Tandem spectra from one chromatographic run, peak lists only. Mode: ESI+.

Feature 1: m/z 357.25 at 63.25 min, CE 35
n	M/Z	intensity
1	339.3122	100
2	321.3140	8
3	245.1003	5
4	297.2106	4

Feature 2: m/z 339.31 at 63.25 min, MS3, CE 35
n	M/Z	intensity
1	321.3517	100
2	203.3665	11
3	297.2261	10
4	146.9323	9
5	245.3459	8
6	188.2427	8
7	227.0155	8
8	213.1776	6
9	201.2067	5
10	180.9600	5

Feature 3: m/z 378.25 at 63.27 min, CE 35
n	M/Z	intensity
1	360.1651	100
2	148.9712	47
3	347.9941	37
4	342.0149	30
5	343.3372	29
6	143.0143	27
7	347.1419	23
8	136.9962	23
9	311.1854	22
10	361.1761	21
11	342.7262	16
12	277.2616	14
13	177.1239	13
14	257.1686	12
15	116.9744	10
16	171.0478	9
17	217.0056	6

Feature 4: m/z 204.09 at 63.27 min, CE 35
n	M/Z	intensity
1	168.0108	100
2	143.9172	85
3	186.1043	61
4	113.9762	55
5	125.9299	46
6	138.0039	31
7	155.9581	19
8	95.9893	15
9	145.1089	7
10	149.9987	5

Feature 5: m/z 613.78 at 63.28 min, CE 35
n	M/Z	intensity
1	390.9847	100
2	505.5827	82
3	445.3760	61
4	595.4202	61
5	467.3728	56
6	586.5599	53
7	605.3058	51
8	572.0809	47
9	492.5692	39
10	529.5504	38
11	576.6953	34
12	469.3787	30
13	342.1578	25
14	352.7089	21
15	324.9857	20
16	517.3024	18
17	297.2192	17

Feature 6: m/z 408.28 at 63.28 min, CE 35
n	M/Z	intensity
1	390.7918	100
2	355.3055	33
3	399.7112	31
4	381.3746	24
5	348.9977	23
6	126.9445	18
7	341.1442	17
8	273.2096	16
9	323.3957	15
10	123.0670	13
11	359.3474	11
12	264.8135	10
13	377.0655	10
14	255.1154	8
15	301.2491	7
16	298.1768	7
17	316.7931	6
18	245.2220	6

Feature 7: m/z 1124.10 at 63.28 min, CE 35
n	M/Z	intensity
1	478.0712	100
2	493.0002	37
3	396.2414	28

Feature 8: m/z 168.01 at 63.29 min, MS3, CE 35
n	M/Z	intensity
1	110.0147	100
2	149.9361	75
3	125.9598	58
4	137.9998	48
5	108.0688	11
6	123.7946	5

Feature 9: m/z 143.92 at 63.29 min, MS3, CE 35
n	M/Z	intensity
1	126.0184	100

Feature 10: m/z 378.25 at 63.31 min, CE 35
n	M/Z	intensity
1	360.9757	100
2	360.2864	90
3	329.0925	49
4	145.0880	30
5	288.0558	27
6	217.1462	26
7	109.0578	23
8	195.2159	20
9	155.0376	19
10	343.2561	19
11	151.0843	19
12	225.1486	17
13	173.0593	15
14	270.8285	14
15	152.9069	13
16	165.0138	13
17	281.2561	13
18	229.2618	13
19	136.9670	12
20	178.8834	12
21	125.0537	11
22	127.1115	10

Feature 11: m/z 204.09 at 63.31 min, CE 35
n	M/Z	intensity
1	143.9317	100
2	167.9246	97
3	186.0944	61
4	125.9090	61
5	114.0061	56
6	137.9934	28
7	156.0038	27
8	95.8576	17
9	126.9402	12
10	145.0092	9
11	149.9287	8
12	83.9142	6
13	162.0242	5

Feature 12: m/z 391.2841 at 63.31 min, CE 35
n	M/Z	intensity
1	374.1199	100
2	374.9662	80
3	149.0832	73
4	187.1869	66
5	343.2635	62
6	325.2504	61
7	269.0865	57
8	278.1929	45
9	166.9282	44
10	360.9845	43
11	329.3946	36
12	147.1724	34
13	249.0204	31
14	155.0806	31
15	279.2131	31
16	150.9807	25
17	356.9810	25
18	205.9921	20
19	215.2473	16
20	163.0558	16
21	185.0183	15
22	138.9581	15

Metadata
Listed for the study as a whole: food metagenome, blank sample
MS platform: LTQ-FT (Thermo Fisher Scientific)
This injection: organism: food metagenome; food: Lactic acid bacteria beverages
Title: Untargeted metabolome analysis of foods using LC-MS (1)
